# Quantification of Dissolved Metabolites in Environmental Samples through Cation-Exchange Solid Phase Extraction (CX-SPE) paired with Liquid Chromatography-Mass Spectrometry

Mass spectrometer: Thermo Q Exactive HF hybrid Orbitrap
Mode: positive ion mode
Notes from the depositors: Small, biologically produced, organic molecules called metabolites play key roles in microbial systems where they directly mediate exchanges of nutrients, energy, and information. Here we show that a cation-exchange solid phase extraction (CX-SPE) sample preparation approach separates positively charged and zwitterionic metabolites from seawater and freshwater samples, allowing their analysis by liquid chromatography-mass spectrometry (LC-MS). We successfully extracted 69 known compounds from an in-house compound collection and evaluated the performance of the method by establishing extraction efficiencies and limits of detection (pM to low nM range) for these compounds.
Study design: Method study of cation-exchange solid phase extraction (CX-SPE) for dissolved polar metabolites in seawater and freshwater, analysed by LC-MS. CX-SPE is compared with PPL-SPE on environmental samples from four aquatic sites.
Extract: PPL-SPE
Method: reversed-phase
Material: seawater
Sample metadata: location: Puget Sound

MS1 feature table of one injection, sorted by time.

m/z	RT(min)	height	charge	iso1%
185.117	3.71	9.0e4	-	-
155.070	3.72	2.1e5	-	-
199.097	3.72	9.3e4	-	-
111.044	3.72	1.5e5	-	-
99.532	3.73	2.8e5	-	-
110.522	3.73	1.6e5	-	-
169.057	3.73	8.2e4	-	-
250.180	3.73	1.4e5	-	-
223.133	3.74	8.6e4	-	-
298.042	3.74	7.9e4	-	-
188.564	3.74	4.5e5	-	-
187.097	3.74	1.1e5	-	-
197.081	3.74	1.0e5	-	-
204.123	3.74	1.0e5	-	-
185.559	3.74	7.1e4	-	-
237.001	3.74	6.6e4	-	-
167.549	3.75	2.4e5	-	-
274.090	3.75	1.3e5	-	-
185.117	3.75	8.9e4	-	-
253.577	3.75	6.1e4	-	-
216.096	3.76	3.1e5	-	-
228.232	3.76	8.6e4	-	-
213.925	3.76	6.9e4	-	-
279.031	3.76	6.4e4	-	-
186.185	3.76	6.3e4	-	-
190.058	3.76	6.2e4	-	-
391.285	3.77	1.6e5	1	27
262.050	3.77	7.7e4	-	-
99.014	3.78	6.0e4	-	-
188.564	3.79	3.7e5	-	-
222.544	3.79	7.1e4	-	-
187.133	3.79	6.0e4	-	-
290.197	3.80	2.4e5	1	20
209.118	3.80	7.6e4	-	-
460.240	3.80	1.9e5	1	26
232.191	3.80	8.3e4	-	-
255.123	3.81	1.2e5	-	-
139.076	3.81	1.7e5	-	-
133.101	3.81	6.0e4	-	-
167.087	3.82	6.9e4	-	-
169.086	3.83	3.3e5	1	11
181.086	3.84	9.0e4	-	-
213.092	3.84	6.2e4	-	-
362.124	3.85	4.1e5	1	19
173.081	3.85	7.6e4	-	-
231.123	3.85	1.3e5	-	-
376.233	3.86	3.4e5	1	20
348.202	3.86	1.2e5	-	-
163.039	3.86	6.9e4	-	-
358.186	3.86	6.7e4	-	-
252.144	3.86	6.3e4	-	-
241.069	3.86	8.1e4	-	-
159.065	3.87	1.7e5	-	-
236.113	3.87	2.7e5	-	-
264.145	3.87	9.2e4	-	-
98.985	3.88	1.3e5	-	-
191.128	3.88	8.6e4	-	-
183.078	3.88	3.0e5	-	-
110.522	3.88	1.9e5	-	-
101.060	3.88	1.0e5	-	-
236.186	3.88	6.0e4	-	-
286.165	3.89	9.0e4	-	-
188.128	3.90	3.1e5	-	-
233.186	3.90	2.3e5	-	-
142.123	3.90	1.7e5	-	-
172.133	3.90	1.6e5	-	-
210.110	3.90	1.2e5	-	-
207.099	3.90	9.6e4	-	-
188.564	3.90	3.6e5	-	-
230.175	3.90	3.2e5	1	13
202.144	3.90	2.6e5	-	-
124.112	3.90	7.8e4	-	-
146.060	3.91	4.9e5	1	10
185.117	3.91	3.3e5	1	11
102.533	3.91	1.2e5	-	-
260.186	3.91	1.1e5	-	-
237.110	3.92	7.9e4	-	-
149.096	3.92	9.2e4	-	-
274.202	3.93	1.2e5	-	-
92.523	3.93	8.2e4	-	-
254.187	3.94	6.3e4	-	-
340.212	3.94	6.4e4	-	-
258.170	3.95	1.1e5	-	-
211.133	3.95	7.7e4	-	-
162.055	3.96	1.4e5	-	-
230.139	3.96	6.3e4	-	-
116.002	3.97	4.3e5	-	-
325.129	3.97	8.7e4	-	-
390.249	3.97	6.6e4	-	-
412.161	3.98	6.6e4	-	-
207.159	3.99	8.0e4	-	-
246.170	3.99	9.7e4	-	-
384.166	3.99	6.9e4	-	-
225.110	3.99	6.2e4	-	-
110.522	4.00	2.0e5	-	-
185.117	4.00	1.9e5	-	-
248.186	4.00	7.4e4	-	-
137.060	4.01	1.6e5	-	-
178.159	4.01	1.0e5	-	-
279.171	4.02	2.8e5	1	21
139.112	4.02	1.4e5	-	-
241.107	4.02	6.9e4	-	-
157.122	4.02	6.0e4	-	-
212.119	4.03	2.1e5	1	15
165.091	4.04	2.7e5	1	11
355.139	4.04	7.4e4	-	-
183.102	4.04	3.9e5	1	12
376.233	4.04	1.2e5	-	-
264.196	4.05	1.6e5	-	-
442.171	4.05	6.0e4	-	-
209.154	4.06	6.4e4	-	-
273.160	4.07	6.3e4	-	-
127.112	4.08	8.0e4	-	-
169.086	4.09	2.5e5	-	-
243.123	4.10	6.3e4	-	-
276.181	4.11	7.1e4	-	-
346.223	4.11	8.0e4	-	-
402.270	4.12	3.0e5	1	17
257.136	4.12	1.1e5	-	-
272.186	4.12	9.3e4	-	-
364.233	4.12	7.1e4	-	-
197.117	4.12	3.1e5	1	16
181.122	4.12	1.5e5	-	-
119.086	4.12	1.1e5	-	-
244.155	4.12	7.5e4	-	-
137.096	4.13	1.4e5	-	-
218.139	4.13	1.3e5	-	-
174.995	4.13	6.6e4	-	-
140.107	4.13	6.3e4	-	-
201.112	4.13	2.5e5	-	-
223.094	4.13	1.1e5	-	-
280.212	4.13	8.4e4	-	-
246.170	4.14	4.3e5	1	16
407.226	4.14	1.2e5	-	-
235.154	4.14	8.3e4	-	-
244.191	4.14	6.1e4	-	-
324.202	4.14	2.1e5	1	18
182.027	4.14	9.9e4	-	-
301.126	4.15	3.2e5	1	14
459.281	4.15	3.2e5	1	25
504.339	4.15	3.2e5	1	28
234.149	4.15	6.9e4	-	-
481.263	4.16	4.7e5	1	27
274.165	4.16	4.0e5	1	16
246.134	4.16	3.6e5	-	-
229.107	4.16	1.9e5	-	-
109.065	4.16	1.2e5	-	-
386.239	4.17	1.6e5	1	26
295.118	4.18	6.4e4	-	-
225.112	4.19	7.3e4	-	-
241.144	4.21	8.9e4	-	-
518.318	4.21	1.1e5	-	-
473.260	4.21	9.7e4	-	-
300.181	4.22	1.4e5	-	-
495.242	4.22	1.0e5	-	-
272.149	4.22	1.0e5	-	-
291.134	4.22	7.2e4	-	-
188.564	4.23	2.9e5	-	-
185.117	4.23	1.3e5	-	-
179.107	4.23	1.1e5	-	-
467.106	4.23	8.9e4	-	-
231.567	4.24	3.0e5	2	19
382.150	4.24	2.7e5	-	-
405.136	4.24	1.9e5	-	-
382.157	4.24	7.2e4	-	-
327.144	4.24	6.2e4	-	-
153.055	4.25	4.1e5	-	-
213.113	4.25	8.3e4	-	-
110.522	4.27	2.0e5	-	-
260.186	4.27	1.6e5	-	-
264.091	4.28	1.4e5	-	-
385.150	4.28	6.4e4	-	-
185.117	4.29	4.0e5	1	11
139.112	4.29	3.2e5	-	-
235.076	4.29	2.8e5	-	-
121.101	4.29	2.2e5	-	-
107.086	4.29	1.7e5	-	-
115.076	4.29	1.4e5	-	-
153.062	4.29	1.1e5	-	-
276.181	4.29	2.3e5	-	-
195.102	4.29	1.1e5	-	-
173.576	4.29	8.1e4	-	-
395.134	4.29	7.4e4	-	-
504.266	4.30	1.8e5	1	21
386.181	4.30	6.9e4	-	-
110.522	4.31	2.1e5	-	-
347.124	4.31	9.2e4	-	-
244.191	4.31	6.6e4	-	-
289.119	4.31	8.9e4	-	-
256.015	4.33	1.9e5	-	-
121.966	4.33	1.1e5	-	-
258.013	4.33	1.1e5	-	-
437.237	4.33	6.5e4	-	-
110.522	4.34	1.9e5	-	-
148.076	4.34	7.9e4	-	-
290.196	4.36	6.0e4	-	-
207.088	4.37	2.3e5	-	-
157.122	4.37	2.0e5	-	-
344.255	4.37	9.8e4	-	-
175.057	4.37	6.0e4	-	-
